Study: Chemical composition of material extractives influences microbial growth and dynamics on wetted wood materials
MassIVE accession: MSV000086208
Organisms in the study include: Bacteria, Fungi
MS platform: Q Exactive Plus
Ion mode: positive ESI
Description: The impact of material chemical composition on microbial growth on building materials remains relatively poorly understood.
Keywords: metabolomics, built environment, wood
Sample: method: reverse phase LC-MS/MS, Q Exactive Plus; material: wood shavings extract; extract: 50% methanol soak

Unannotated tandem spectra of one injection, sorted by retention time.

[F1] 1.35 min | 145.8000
55.0546 [0.065]; 58.0653 [0.036]; 69.0335 [0.032]; 82.0137 [0.051]; 82.0651 [0.392]; 85.0285 [0.038]; 85.0840 [0.034]; 100.0756 [1.000]; 110.0088 [0.180]; 128.0705 [0.289]

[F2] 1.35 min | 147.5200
69.0334 [0.104]; 72.9369 [0.047]; 75.0096 [0.102]; 84.0443 [1.000]; 85.0283 [0.083]; 88.0392 [0.058]; 96.0143 [0.062]; 96.9608 [0.081]; 100.0993 [0.054]; 101.0790 [0.109]; 102.0548 [0.261]; 105.0202 [0.052]; 111.0108 [0.055]; 112.0059 [0.137]; 128.9509 [0.103]; 129.0742 [0.051]; 130.0080 [0.096]; 130.0498 [0.450]

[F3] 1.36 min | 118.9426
55.0543 [0.086]; 56.0496 [0.050]; 56.9650 [0.159]; 58.0653 [0.466]; 59.0732 [0.161]; 72.0807 [1.000]; 73.0839 [0.086]; 74.0598 [0.211]; 75.0259 [0.139]; 81.0095 [0.105]; 82.0136 [0.661]; 83.0144 [0.108]; 84.0110 [0.109]; 85.0131 [0.050]; 91.0541 [0.840]; 100.0242 [0.132]; 100.1120 [0.157]; 115.9639 [0.081]

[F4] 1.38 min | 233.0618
72.9370 [0.066]; 90.9474 [0.063]; 100.1119 [0.500]; 111.0441 [0.247]; 115.9552 [0.467]; 133.9659 [0.193]; 143.9502 [0.129]; 145.9660 [0.183]; 155.0702 [0.264]; 160.9522 [0.055]; 161.9608 [0.072]; 164.9845 [0.152]; 173.0804 [0.537]; 191.9712 [0.069]; 192.9797 [0.129]; 215.0712 [0.055]; 217.1067 [1.000]; 233.0637 [0.261]

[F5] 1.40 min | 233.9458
69.0335 [0.049]; 72.9369 [0.137]; 74.9529 [0.049]; 90.9475 [0.092]; 100.1121 [0.336]; 111.0439 [0.219]; 115.9555 [0.269]; 116.9630 [0.188]; 133.9658 [0.310]; 143.9505 [0.334]; 155.0702 [0.451]; 161.9611 [0.243]; 164.9843 [0.109]; 173.0808 [0.575]; 187.9400 [0.194]; 189.0213 [0.097]; 199.0964 [0.093]; 217.1069 [1.000]

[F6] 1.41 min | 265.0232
69.0332 [0.083]; 73.0283 [0.086]; 81.0335 [0.081]; 85.0281 [0.252]; 97.0282 [0.189]; 116.9631 [0.095]; 130.0857 [0.211]; 130.9790 [0.354]; 131.0013 [1.000]; 138.0547 [0.209]; 144.0284 [0.105]; 149.0118 [0.089]; 168.0288 [0.083]; 172.9759 [0.340]; 177.0902 [0.347]; 182.0450 [0.197]; 203.0228 [0.103]; 229.0020 [0.096]

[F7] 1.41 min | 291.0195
85.0133 [0.465]; 103.0236 [0.224]; 113.0081 [0.087]; 129.0393 [0.625]; 139.0238 [1.000]; 155.0187 [0.545]; 157.0100 [0.079]; 157.0347 [0.468]; 167.0183 [0.338]; 173.0292 [0.258]; 175.0811 [0.227]; 183.0134 [0.621]; 185.0295 [0.089]; 201.0245 [0.323]; 208.9937 [0.107]; 211.0089 [0.330]; 229.0194 [0.520]; 254.9989 [0.187]

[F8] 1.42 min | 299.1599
57.0336 [0.057]; 69.0333 [0.089]; 73.0282 [0.024]; 81.0332 [0.020]; 85.0280 [0.088]; 87.0438 [0.020]; 97.0284 [0.121]; 99.0438 [0.023]; 103.0387 [0.086]; 107.0489 [0.023]; 115.0391 [0.032]; 133.0491 [0.025]; 135.0027 [0.016]; 160.0971 [0.020]; 164.9861 [0.029]; 222.0964 [0.016]; 239.1385 [0.152]; 299.1594 [1.000]

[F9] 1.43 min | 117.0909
56.9650 [0.057]; 58.0654 [0.073]; 59.0493 [0.091]; 70.0651 [1.000]; 71.0684 [0.124]; 72.0443 [0.032]; 72.0807 [0.177]; 75.0260 [0.358]; 82.0136 [0.121]; 88.0756 [0.122]; 89.0595 [0.066]; 93.0365 [0.031]; 100.0241 [0.035]; 100.0391 [0.050]; 100.1119 [0.045]; 117.0907 [0.034]

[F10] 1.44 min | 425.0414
85.0133 [0.131]; 129.0396 [0.162]; 139.0239 [0.277]; 155.0187 [0.259]; 157.0344 [0.151]; 167.0184 [0.121]; 173.0296 [0.075]; 175.0083 [0.088]; 183.0137 [0.298]; 185.0298 [0.067]; 201.0242 [0.489]; 211.0084 [0.297]; 227.0040 [0.071]; 229.0191 [1.000]; 230.0206 [0.115]; 254.9984 [0.421]; 273.0086 [0.456]; 291.0191 [0.255]

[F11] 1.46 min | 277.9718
57.0701 [0.078]; 72.9370 [0.049]; 90.9475 [0.036]; 115.0388 [0.110]; 115.9554 [0.081]; 129.0181 [0.092]; 133.0498 [0.042]; 133.9660 [0.086]; 143.9504 [0.063]; 149.0232 [1.000]; 157.0494 [0.384]; 158.0527 [0.037]; 159.9450 [0.049]; 161.9608 [0.084]; 187.9764 [0.040]; 203.9718 [0.042]; 208.9586 [0.038]

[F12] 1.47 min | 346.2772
75.0260 [1.000]; 93.0364 [0.075]; 117.0730 [0.140]; 242.2292 [0.058]; 286.2190 [0.539]; 287.2209 [0.057]; 304.2303 [0.263]

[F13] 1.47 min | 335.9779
60.9703 [0.069]; 78.9873 [0.066]; 183.9831 [0.085]; 209.9599 [0.085]; 225.9567 [1.000]; 227.9715 [0.089]; 243.9670 [0.152]; 271.9632 [0.638]; 289.9716 [0.132]; 296.8734 [0.086]

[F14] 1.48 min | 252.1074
57.0336 [0.100]; 75.0439 [0.116]; 81.0336 [0.415]; 85.0283 [0.122]; 115.9556 [0.117]; 118.0099 [0.108]; 120.0569 [1.000]; 121.0601 [0.124]; 127.0147 [0.362]; 136.0204 [0.124]; 143.9506 [0.266]; 149.0231 [0.564]; 152.0470 [0.114]; 161.9611 [0.285]; 172.9756 [0.319]; 187.9398 [0.122]; 190.9864 [0.126]; 210.0976 [0.102]

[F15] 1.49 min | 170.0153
69.0697 [0.329]; 81.0696 [0.272]; 93.0698 [0.792]; 95.0852 [0.294]; 107.0854 [1.000]; 109.0286 [0.213]; 109.1009 [0.406]; 110.0085 [0.396]; 111.0439 [0.141]; 112.0095 [0.265]; 123.1164 [0.391]; 125.0598 [0.140]; 128.9506 [0.401]; 133.1009 [0.341]; 141.0544 [0.375]; 151.0388 [0.255]; 153.0910 [0.125]; 153.1265 [0.238]

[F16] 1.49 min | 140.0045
56.9650 [0.727]; 67.0542 [0.298]; 72.9939 [0.244]; 81.0332 [0.328]; 81.0697 [0.447]; 81.9992 [0.338]; 82.0136 [0.502]; 83.0491 [0.562]; 93.0333 [0.246]; 93.0698 [0.379]; 95.0126 [0.311]; 95.0854 [1.000]; 95.9967 [0.436]; 98.9612 [0.276]; 105.0020 [0.318]; 111.0439 [0.705]; 112.0393 [0.430]; 121.0394 [0.461]

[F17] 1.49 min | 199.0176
55.0544 [0.107]; 69.0335 [0.133]; 69.0699 [1.000]; 74.0963 [0.260]; 81.0698 [0.108]; 83.0855 [0.062]; 85.0284 [0.279]; 93.0700 [0.122]; 99.0444 [0.089]; 107.0854 [0.102]; 111.1168 [0.400]; 127.0389 [0.109]; 132.0074 [0.150]; 140.0464 [0.292]; 141.0126 [0.205]; 150.0182 [0.119]; 157.0113 [0.099]; 181.0858 [0.091]

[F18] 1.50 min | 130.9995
69.0698 [0.041]; 72.9370 [0.094]; 73.0647 [0.069]; 75.0260 [0.126]; 84.0807 [1.000]; 85.0283 [0.056]; 85.0839 [0.100]; 86.0599 [0.036]; 86.0963 [0.672]; 113.9635 [0.076]

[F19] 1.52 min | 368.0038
52.9673 [0.063]; 120.9593 [0.095]; 155.0332 [0.086]; 157.9669 [0.083]; 174.9691 [0.086]; 192.9442 [0.426]; 208.9602 [0.088]; 210.9543 [1.000]; 218.9589 [0.116]; 263.9722 [0.081]; 264.9655 [0.715]; 355.3947 [0.076]

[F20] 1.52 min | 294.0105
105.0126 [0.478]; 115.0196 [0.042]; 115.0389 [0.217]; 123.0227 [0.131]; 129.0178 [0.146]; 130.9916 [0.051]; 131.0278 [0.121]; 141.0213 [0.049]; 149.0024 [0.465]; 149.0385 [0.523]; 157.0492 [1.000]; 175.0172 [0.183]; 176.9970 [0.727]; 186.9813 [0.109]; 200.9970 [0.163]; 228.9922 [0.045]; 230.1383 [0.055]; 258.1338 [0.043]

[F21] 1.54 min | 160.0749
72.9369 [0.037]; 74.0418 [0.033]; 75.0260 [0.209]; 83.0124 [0.050]; 85.0281 [0.050]; 92.0525 [0.189]; 93.0364 [0.034]; 97.0281 [0.043]; 97.9686 [0.059]; 113.9636 [0.301]; 114.0549 [0.237]; 117.0700 [0.037]; 118.0318 [0.336]; 125.0233 [0.047]; 132.0806 [0.070]; 133.0647 [0.201]; 136.0422 [0.057]; 160.0754 [1.000]

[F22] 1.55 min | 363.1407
60.0558 [0.209]; 69.0083 [0.037]; 86.0348 [1.000]; 115.9663 [0.038]; 116.9632 [0.567]; 144.9584 [0.072]; 170.9736 [0.254]; 186.9692 [0.103]; 187.9513 [0.042]; 188.9478 [0.288]; 205.9625 [0.099]; 206.9584 [0.607]; 220.9741 [0.038]; 232.9744 [0.221]; 260.1029 [0.617]; 260.9688 [0.162]; 278.1132 [0.516]; 304.0918 [0.466]

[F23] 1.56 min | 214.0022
69.0335 [0.108]; 71.0126 [0.263]; 77.0382 [0.193]; 89.0232 [0.090]; 95.0492 [0.102]; 95.0856 [0.101]; 97.0282 [0.085]; 115.0387 [0.305]; 124.0097 [0.088]; 135.0441 [0.127]; 141.0006 [0.086]; 151.0381 [0.102]; 153.0546 [1.000]; 163.0391 [0.614]; 167.0339 [0.085]; 169.0973 [0.121]; 195.0643 [0.093]; 197.0916 [0.231]

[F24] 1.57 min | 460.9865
97.0285 [0.067]; 133.0961 [0.050]; 174.9699 [0.068]; 190.9491 [0.083]; 192.9432 [0.470]; 208.9601 [0.068]; 210.9542 [0.882]; 225.7871 [0.048]; 236.9707 [0.205]; 262.9713 [0.086]; 263.9731 [0.084]; 264.9653 [1.000]; 326.9667 [0.114]; 374.8764 [0.056]

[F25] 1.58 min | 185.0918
69.0447 [0.470]; 69.0697 [0.160]; 70.0650 [0.223]; 75.0260 [0.614]; 81.0696 [0.150]; 84.9595 [0.202]; 99.9690 [0.241]; 107.0853 [0.220]; 117.9795 [0.181]; 121.1007 [0.189]; 138.0549 [0.284]; 139.0391 [0.366]; 143.0633 [0.823]; 157.0973 [0.150]; 167.0337 [0.737]; 167.0988 [0.361]; 168.0370 [0.178]; 185.0920 [1.000]

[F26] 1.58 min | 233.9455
83.0489 [0.059]; 84.0445 [0.039]; 85.0282 [0.058]; 101.0598 [0.045]; 111.0438 [0.185]; 115.9554 [0.128]; 116.9631 [0.263]; 133.9660 [0.126]; 143.9499 [0.098]; 144.9576 [0.038]; 155.0701 [0.413]; 161.9605 [0.047]; 170.0449 [0.038]; 173.0806 [0.507]; 187.9404 [0.056]; 199.0963 [0.049]; 216.0867 [0.115]; 217.1067 [1.000]

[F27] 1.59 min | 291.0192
85.0134 [0.674]; 103.0238 [0.214]; 129.0031 [0.126]; 129.0395 [0.528]; 139.0238 [1.000]; 155.0187 [0.594]; 157.0107 [0.591]; 157.0342 [0.633]; 167.0186 [0.408]; 173.0296 [0.250]; 175.0089 [0.174]; 183.0137 [0.478]; 185.0294 [0.169]; 201.0237 [0.348]; 211.0094 [0.353]; 227.0038 [0.079]; 229.0188 [0.488]; 254.9985 [0.197]

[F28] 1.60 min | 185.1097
69.0447 [0.555]; 70.0650 [0.276]; 75.0259 [0.760]; 84.9596 [0.299]; 86.0600 [0.185]; 93.0697 [0.220]; 99.9691 [0.257]; 107.0853 [0.278]; 117.9796 [0.225]; 121.1010 [0.206]; 138.0548 [0.341]; 139.0388 [0.371]; 143.0633 [1.000]; 157.0975 [0.171]; 167.0336 [0.892]; 167.0989 [0.635]; 168.0372 [0.179]; 185.1106 [0.663]

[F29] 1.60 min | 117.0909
58.0652 [0.100]; 59.0493 [0.256]; 70.0650 [0.291]; 71.0127 [0.035]; 71.0491 [0.146]; 72.0442 [0.043]; 72.0808 [0.142]; 73.0646 [0.075]; 75.0260 [1.000]; 82.0136 [0.067]; 85.0282 [0.035]; 88.0755 [0.380]; 89.0416 [0.035]; 89.0595 [0.143]; 93.0366 [0.101]; 99.0440 [0.076]; 100.1118 [0.040]; 117.0909 [0.071]

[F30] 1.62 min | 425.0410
85.0133 [0.140]; 129.0396 [0.140]; 139.0238 [0.282]; 155.0189 [0.252]; 157.0343 [0.136]; 167.0188 [0.151]; 173.0293 [0.062]; 175.0082 [0.059]; 183.0137 [0.317]; 185.0297 [0.056]; 201.0241 [0.441]; 208.9929 [0.070]; 211.0088 [0.315]; 229.0190 [1.000]; 230.0214 [0.082]; 254.9984 [0.432]; 273.0087 [0.478]; 291.0191 [0.256]

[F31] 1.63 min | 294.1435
105.0125 [0.294]; 111.0076 [0.038]; 115.0388 [0.238]; 119.0283 [0.033]; 123.0231 [0.099]; 129.0181 [0.148]; 130.9920 [0.034]; 131.0286 [0.035]; 141.0212 [0.037]; 149.0025 [0.205]; 149.0386 [0.390]; 157.0494 [1.000]; 164.0706 [0.099]; 175.0180 [0.126]; 176.9971 [0.382]; 186.9823 [0.038]; 200.9978 [0.129]; 233.0915 [0.305]

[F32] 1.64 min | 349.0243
75.0256 [0.073]; 77.0225 [0.078]; 116.9636 [0.080]; 127.0244 [0.066]; 137.0596 [0.061]; 153.0395 [0.292]; 154.9651 [0.289]; 171.0495 [0.087]; 172.0532 [0.065]; 172.9533 [0.192]; 172.9754 [1.000]; 181.0345 [0.371]; 190.9856 [0.488]; 197.0295 [0.350]; 215.0162 [0.259]; 225.0239 [0.087]; 230.8512 [0.067]; 288.9857 [0.101]

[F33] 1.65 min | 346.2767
75.0260 [1.000]; 89.0416 [0.035]; 93.0366 [0.086]; 117.0729 [0.151]; 230.2119 [0.043]; 286.2194 [0.579]; 287.2236 [0.065]; 304.2302 [0.289]

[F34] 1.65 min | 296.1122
81.0334 [0.030]; 101.0595 [0.150]; 149.0231 [0.094]; 157.0495 [0.038]; 158.0523 [0.033]; 168.0652 [0.144]; 196.0601 [1.000]; 197.0635 [0.038]; 231.0074 [0.184]

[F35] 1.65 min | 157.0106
55.0543 [0.083]; 68.9971 [0.611]; 69.0333 [0.104]; 69.0697 [0.250]; 81.0697 [0.079]; 93.0698 [0.181]; 95.0853 [0.188]; 97.0646 [0.183]; 97.1009 [0.069]; 98.0599 [0.301]; 111.0076 [0.741]; 111.0440 [0.083]; 115.9637 [0.095]; 116.0703 [0.172]; 127.0391 [0.068]; 139.0023 [1.000]; 139.1116 [0.096]; 157.0104 [0.460]

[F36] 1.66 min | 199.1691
55.0544 [0.108]; 69.0699 [1.000]; 70.0649 [0.129]; 74.0964 [0.345]; 81.0697 [0.127]; 83.0853 [0.115]; 85.0281 [0.052]; 93.0699 [0.143]; 95.0489 [0.146]; 95.0852 [0.063]; 111.0440 [0.049]; 111.1165 [0.348]; 139.0389 [0.117]; 140.0469 [0.375]; 153.1022 [0.154]; 181.0501 [0.051]; 181.0848 [0.064]; 182.0448 [0.147]

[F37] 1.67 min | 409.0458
129.0398 [0.093]; 139.0239 [0.238]; 155.0189 [0.263]; 156.9810 [0.199]; 157.0347 [0.099]; 172.9756 [0.198]; 183.0130 [0.379]; 185.0294 [0.211]; 201.0236 [0.401]; 211.0074 [0.325]; 211.0601 [0.105]; 213.0233 [0.334]; 229.0189 [1.000]; 254.9989 [0.327]; 257.0138 [0.094]; 273.0111 [0.398]; 275.0235 [0.108]; 291.0193 [0.295]

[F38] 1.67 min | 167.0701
73.0647 [0.162]; 84.9596 [0.312]; 89.0595 [0.371]; 101.0231 [0.127]; 105.0335 [0.096]; 107.0491 [0.250]; 109.0133 [0.081]; 111.0201 [0.143]; 120.0806 [1.000]; 121.0840 [0.180]; 133.0859 [0.083]; 137.0601 [0.132]; 139.0388 [0.587]; 149.0230 [0.236]; 149.0448 [0.183]; 149.0599 [0.106]; 151.0962 [0.249]; 167.0699 [0.486]

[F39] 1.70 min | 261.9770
113.0348 [0.031]; 121.0647 [0.054]; 137.0596 [0.106]; 143.9868 [0.032]; 149.0593 [0.164]; 159.0437 [0.075]; 167.0702 [1.000]; 177.0545 [0.643]; 209.0805 [0.363]; 227.0918 [0.079]

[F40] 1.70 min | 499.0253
124.9907 [0.075]; 130.9790 [0.082]; 154.9651 [0.295]; 157.0494 [0.256]; 158.9741 [0.092]; 172.9754 [1.000]; 184.9896 [0.103]; 186.9911 [0.168]; 190.9858 [0.561]; 205.0020 [0.147]; 206.9599 [0.063]; 230.9812 [0.177]; 241.0017 [0.202]; 248.9914 [0.102]; 259.0129 [0.080]; 260.9911 [0.092]; 328.9804 [0.103]; 346.9914 [0.175]

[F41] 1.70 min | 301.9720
85.0283 [0.061]; 97.0282 [0.046]; 122.0233 [0.156]; 137.0597 [0.064]; 139.0500 [0.844]; 140.0339 [1.000]; 149.0592 [0.038]; 155.9511 [0.033]; 157.9664 [0.033]; 167.0699 [0.203]; 168.0740 [0.033]; 177.0541 [0.043]; 183.0053 [0.037]; 209.0561 [0.037]; 211.9766 [0.033]; 243.0164 [0.044]

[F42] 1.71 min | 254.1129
72.9372 [0.095]; 88.0758 [0.131]; 101.0232 [0.208]; 109.0760 [0.250]; 113.0233 [0.106]; 113.9635 [0.819]; 139.0389 [0.048]; 141.0182 [0.046]; 149.0601 [0.044]; 153.0658 [1.000]; 167.0337 [0.483]; 172.9532 [0.052]; 172.9761 [0.160]; 185.9607 [0.083]; 190.9865 [0.116]; 197.0565 [0.093]; 201.0382 [0.046]; 231.9675 [0.052]

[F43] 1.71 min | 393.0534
149.0230 [0.307]; 150.0263 [0.139]; 156.9806 [0.829]; 159.0143 [0.042]; 174.9911 [0.422]; 185.0291 [0.533]; 186.0322 [0.043]; 195.0135 [0.184]; 201.9554 [0.129]; 203.0397 [0.146]; 211.0089 [0.099]; 213.0238 [1.000]; 214.0256 [0.101]; 231.0351 [0.047]; 239.0033 [0.138]; 246.1236 [0.123]; 257.0161 [0.322]; 275.0292 [0.183]

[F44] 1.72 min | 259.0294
84.0442 [1.000]; 113.0344 [0.117]; 117.9591 [0.946]; 127.0497 [0.119]; 128.9633 [0.061]; 130.0495 [0.742]; 156.9579 [0.150]; 172.9530 [0.157]; 172.9751 [0.130]; 200.9477 [0.870]; 218.9587 [0.162]; 241.0184 [0.079]; 241.0812 [0.088]

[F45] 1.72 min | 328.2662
75.0259 [0.861]; 85.0281 [0.034]; 86.0960 [0.050]; 97.0281 [0.033]; 98.9839 [1.000]; 113.9638 [0.032]; 117.0725 [0.109]; 128.0704 [0.158]; 208.9590 [0.035]; 210.9544 [0.064]; 248.9717 [0.030]; 286.2191 [0.145]

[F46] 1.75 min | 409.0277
144.9583 [0.150]; 145.9657 [0.093]; 154.9648 [0.083]; 156.9806 [0.631]; 172.9529 [1.000]; 172.9757 [0.364]; 174.9912 [0.338]; 189.9556 [0.237]; 190.9642 [0.140]; 190.9858 [0.229]; 201.0246 [0.092]; 207.9650 [0.118]; 211.0601 [0.089]; 228.9801 [0.094]; 229.0190 [0.165]; 272.9676 [0.129]; 272.9916 [0.249]; 290.9997 [0.112]

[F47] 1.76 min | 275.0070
56.9649 [0.030]; 84.0441 [0.055]; 97.0282 [0.183]; 114.0555 [0.033]; 115.9640 [0.452]; 130.0500 [0.347]; 149.0596 [0.031]; 156.9806 [1.000]; 171.9904 [0.071]; 174.9914 [0.477]; 175.0812 [0.048]; 185.0298 [0.051]; 192.0648 [0.047]; 195.0136 [0.040]; 213.0231 [0.052]; 238.0711 [0.131]

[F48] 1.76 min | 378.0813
159.0132 [0.056]; 161.0025 [0.141]; 179.0129 [0.063]; 199.9610 [0.051]; 241.0187 [1.000]; 242.0207 [0.337]; 243.0164 [0.163]; 244.0595 [0.337]; 256.0598 [0.127]; 259.0288 [0.594]; 260.0323 [0.169]; 261.0263 [0.067]; 274.0712 [0.062]; 288.0855 [0.548]; 316.0816 [0.077]; 318.0602 [0.642]; 332.0781 [0.064]; 378.0801 [0.738]

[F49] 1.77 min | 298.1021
97.0282 [0.030]; 115.9639 [0.628]; 143.9953 [0.098]; 152.0569 [0.034]; 153.0653 [0.261]; 161.0022 [0.048]; 171.9902 [0.123]; 179.0130 [0.059]; 181.0085 [0.111]; 197.0549 [1.000]; 231.0077 [0.128]; 253.1185 [0.037]; 263.0136 [0.108]; 281.1134 [0.043]; 298.1028 [0.052]

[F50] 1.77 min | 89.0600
56.9649 [0.086]; 61.0285 [0.823]; 70.0649 [0.461]; 72.0443 [1.000]; 72.0766 [0.108]; 72.0805 [0.174]; 89.0596 [0.186]

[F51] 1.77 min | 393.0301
149.0233 [0.073]; 150.0269 [0.038]; 156.9806 [1.000]; 159.0139 [0.030]; 174.9912 [0.415]; 185.0294 [0.184]; 189.0072 [0.048]; 193.0018 [0.032]; 195.0138 [0.065]; 203.0396 [0.058]; 211.0088 [0.035]; 213.0238 [0.325]; 239.0037 [0.046]; 256.9954 [0.068]; 257.0188 [0.097]; 275.0027 [0.135]

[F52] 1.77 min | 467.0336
72.0411 [0.046]; 84.9791 [0.052]; 124.9909 [0.053]; 143.0013 [0.051]; 156.9805 [1.000]; 171.0503 [0.061]; 174.9912 [0.291]; 181.0343 [0.116]; 186.9909 [0.120]; 225.0251 [0.225]; 331.0180 [0.053]

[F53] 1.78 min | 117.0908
56.9649 [0.095]; 57.0336 [0.051]; 58.0652 [0.050]; 59.0493 [0.258]; 70.0651 [0.140]; 71.0489 [0.069]; 72.0441 [0.045]; 72.0806 [0.071]; 75.0260 [1.000]; 76.0254 [0.051]; 88.0755 [0.288]; 89.0414 [0.054]; 89.0596 [0.126]; 93.0365 [0.082]; 98.9840 [0.048]; 99.0438 [0.060]; 100.1119 [0.049]; 117.0907 [0.077]

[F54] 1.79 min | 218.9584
55.0543 [0.153]; 71.0491 [0.395]; 89.0597 [0.600]; 111.0440 [0.151]; 113.0597 [0.444]; 128.9633 [0.555]; 141.0183 [0.137]; 141.0545 [1.000]; 142.0496 [0.248]; 155.0338 [0.145]; 155.0702 [0.146]; 156.0737 [0.366]; 156.9578 [0.590]; 172.0611 [0.264]; 172.9527 [0.571]; 174.0402 [0.278]; 174.0845 [0.288]; 200.9478 [0.583]

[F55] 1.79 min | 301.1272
117.9591 [0.178]; 121.0643 [0.069]; 131.0490 [0.058]; 137.0592 [0.079]; 139.0501 [0.185]; 140.0337 [0.551]; 149.0594 [0.165]; 159.0137 [0.072]; 159.0436 [0.071]; 167.0698 [1.000]; 177.0543 [0.472]; 183.0048 [0.198]; 200.9481 [0.066]; 209.0810 [0.086]; 241.0188 [0.474]; 242.0193 [0.287]; 259.0294 [0.210]; 260.0308 [0.062]

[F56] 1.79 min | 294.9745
111.0078 [0.043]; 113.9637 [0.131]; 115.0387 [0.294]; 129.0177 [0.243]; 156.9805 [0.032]; 157.0492 [1.000]; 157.9837 [0.032]; 158.0529 [0.095]; 186.0323 [0.033]; 196.0605 [0.126]; 231.0075 [0.359]; 233.0918 [0.032]

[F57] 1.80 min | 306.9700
72.9369 [0.104]; 116.9631 [0.752]; 126.9698 [0.106]; 137.0595 [0.114]; 144.9578 [0.279]; 154.9648 [0.106]; 170.9737 [0.097]; 172.9528 [1.000]; 172.9750 [0.433]; 179.0700 [0.102]; 188.9479 [0.096]; 189.0200 [0.250]; 190.9638 [0.140]; 190.9854 [0.245]; 206.9579 [0.224]; 207.0312 [0.128]; 216.9792 [0.138]; 226.9633 [0.351]

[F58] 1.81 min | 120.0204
55.0181 [0.243]; 56.9648 [0.040]; 73.0284 [0.553]; 74.0315 [0.056]; 75.0258 [0.040]; 84.9594 [0.050]; 91.0541 [0.223]; 92.0574 [0.041]; 93.0696 [0.045]; 101.0232 [1.000]; 102.0265 [0.122]

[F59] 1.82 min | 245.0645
71.8785 [0.052]; 84.0443 [0.291]; 97.0278 [0.074]; 110.9762 [0.067]; 134.0447 [0.136]; 139.0394 [0.083]; 149.0234 [0.062]; 153.0536 [0.094]; 155.0700 [0.072]; 156.9806 [1.000]; 162.8305 [0.066]; 169.0691 [0.063]; 174.9912 [0.495]; 181.0977 [0.486]; 183.0646 [0.086]; 185.9624 [0.069]

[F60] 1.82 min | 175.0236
68.9971 [0.542]; 69.0334 [0.117]; 83.0489 [0.049]; 85.0282 [0.130]; 95.9966 [0.153]; 97.0282 [0.049]; 101.0232 [0.124]; 105.0020 [0.161]; 111.0075 [0.765]; 111.0441 [0.110]; 115.0387 [0.050]; 117.0020 [0.117]; 120.0805 [0.114]; 128.0702 [0.187]; 129.0179 [0.648]; 139.0024 [1.000]; 156.0652 [0.161]; 156.9808 [0.109]

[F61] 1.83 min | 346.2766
75.0260 [1.000]; 93.0365 [0.085]; 117.0727 [0.137]; 230.2119 [0.042]; 242.2302 [0.050]; 286.2192 [0.680]; 287.2220 [0.067]; 304.2296 [0.303]

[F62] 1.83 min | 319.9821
109.0282 [0.066]; 131.0490 [0.087]; 141.0545 [0.121]; 145.9660 [0.254]; 149.0593 [0.200]; 156.9808 [0.195]; 165.0544 [0.072]; 167.0698 [1.000]; 169.0605 [0.104]; 173.9609 [0.063]; 174.9912 [0.121]; 177.0542 [0.731]; 201.9552 [0.213]; 203.0693 [0.105]; 209.0806 [0.305]; 214.9637 [0.088]; 221.0812 [0.104]; 255.9672 [0.094]

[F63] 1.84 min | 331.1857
91.0541 [0.140]; 98.9840 [0.091]; 128.9632 [0.042]; 144.9580 [0.191]; 149.0232 [0.077]; 149.0597 [0.060]; 156.9801 [0.071]; 171.9561 [0.055]; 172.9528 [1.000]; 172.9761 [0.050]; 182.1173 [0.095]; 186.9682 [0.052]; 190.9634 [0.119]; 223.0704 [0.092]; 228.9795 [0.079]; 243.1337 [0.052]; 272.9686 [0.121]; 331.1850 [0.036]

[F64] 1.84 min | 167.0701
59.0493 [0.143]; 73.0647 [0.353]; 79.0540 [0.099]; 84.9596 [1.000]; 89.0594 [0.097]; 101.0233 [0.221]; 105.9626 [0.119]; 107.0489 [0.122]; 107.0851 [0.114]; 111.0203 [0.188]; 120.0807 [0.754]; 121.0838 [0.123]; 121.1011 [0.104]; 126.9710 [0.116]; 149.0233 [0.262]; 149.0446 [0.188]; 149.0959 [0.104]; 167.0700 [0.990]

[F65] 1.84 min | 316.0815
149.0599 [0.131]; 153.0181 [0.101]; 156.9805 [1.000]; 174.9908 [0.363]; 185.0291 [0.066]; 213.0240 [0.089]; 316.0805 [0.593]

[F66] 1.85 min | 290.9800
56.9649 [0.106]; 72.9368 [0.039]; 88.0755 [0.041]; 110.9750 [0.047]; 123.0439 [0.055]; 126.9703 [0.057]; 128.9860 [0.036]; 144.9578 [0.360]; 154.9648 [0.146]; 156.9804 [0.729]; 172.9529 [1.000]; 172.9754 [0.336]; 173.0481 [0.056]; 174.9910 [0.349]; 190.9646 [0.139]; 190.9854 [0.194]; 209.0452 [0.046]; 228.9794 [0.041]

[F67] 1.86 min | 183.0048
56.9425 [0.049]; 72.9370 [0.113]; 95.0490 [0.153]; 95.0854 [0.038]; 97.9686 [0.286]; 98.9839 [0.069]; 101.0231 [0.034]; 105.0330 [0.046]; 113.9635 [1.000]; 123.0439 [0.107]; 127.9792 [0.053]; 133.0283 [0.038]; 140.0467 [0.055]; 141.9584 [0.291]; 148.0385 [0.040]; 155.0695 [0.045]; 166.0496 [0.221]

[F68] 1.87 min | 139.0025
56.9650 [0.416]; 65.0386 [0.396]; 67.0540 [0.116]; 68.9971 [0.733]; 69.0697 [0.143]; 83.0490 [0.352]; 84.9595 [0.105]; 93.0333 [0.410]; 93.0697 [0.199]; 97.0646 [0.126]; 98.9611 [0.233]; 98.9840 [0.127]; 111.0074 [0.331]; 111.0439 [1.000]; 112.0391 [0.176]; 121.0283 [0.173]; 121.1010 [0.138]; 122.0236 [0.181]

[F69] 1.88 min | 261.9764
103.9552 [0.066]; 115.9551 [0.039]; 115.9631 [0.046]; 121.9576 [0.129]; 137.0596 [0.041]; 143.9858 [0.040]; 149.0594 [0.173]; 156.9804 [0.205]; 159.0440 [0.053]; 167.0327 [0.039]; 167.0700 [1.000]; 174.9905 [0.040]; 176.9690 [0.059]; 177.0546 [0.704]; 191.0337 [0.052]; 209.0806 [0.328]; 227.0910 [0.107]; 247.0478 [0.186]

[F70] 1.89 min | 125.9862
56.9648 [0.402]; 67.0542 [0.120]; 69.0334 [0.357]; 71.0491 [0.124]; 79.0540 [0.333]; 81.0335 [0.631]; 81.0698 [1.000]; 83.0491 [0.116]; 84.0442 [0.254]; 84.9596 [0.645]; 85.9453 [0.118]; 99.0439 [0.133]; 108.9614 [0.115]; 109.0281 [0.444]; 109.0394 [0.140]; 109.0649 [0.261]; 109.1010 [0.478]; 110.0236 [0.593]

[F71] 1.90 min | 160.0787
56.9424 [0.071]; 72.9371 [0.138]; 74.0418 [0.053]; 75.0260 [0.268]; 81.0332 [0.033]; 92.0525 [0.202]; 97.9687 [0.241]; 101.0229 [0.031]; 101.0596 [0.050]; 113.9636 [1.000]; 114.0548 [0.040]; 117.0702 [0.042]; 118.0318 [0.403]; 127.9790 [0.062]; 133.0648 [0.176]; 136.0423 [0.058]; 141.9587 [0.109]

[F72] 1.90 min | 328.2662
75.0260 [0.796]; 76.0255 [0.040]; 90.0869 [0.030]; 93.0365 [0.044]; 98.9841 [1.000]; 113.9639 [0.032]; 117.0729 [0.161]; 158.9745 [0.037]; 181.9893 [0.074]; 269.3310 [0.031]; 286.2197 [0.141]; 296.0919 [0.038]; 304.2301 [0.050]

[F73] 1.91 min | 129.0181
55.0179 [0.136]; 55.0545 [0.493]; 56.9650 [0.346]; 59.0492 [0.152]; 68.9971 [1.000]; 69.0333 [0.163]; 69.0698 [0.440]; 71.0491 [0.216]; 83.0490 [0.255]; 83.0854 [0.514]; 84.0443 [0.488]; 84.0807 [0.592]; 88.0756 [0.350]; 97.0282 [0.111]; 101.0594 [0.128]; 111.0439 [0.154]; 111.0803 [0.227]; 129.0179 [0.202]

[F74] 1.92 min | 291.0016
56.9649 [0.116]; 123.0444 [0.071]; 126.9703 [0.081]; 128.9855 [0.093]; 130.9790 [0.107]; 137.0596 [0.087]; 144.9581 [0.131]; 148.9904 [0.067]; 154.9657 [0.137]; 156.9806 [1.000]; 157.0832 [0.453]; 172.9534 [0.642]; 172.9758 [0.484]; 173.0481 [0.480]; 174.9912 [0.405]; 190.9854 [0.220]; 191.0593 [0.354]; 209.0446 [0.075]
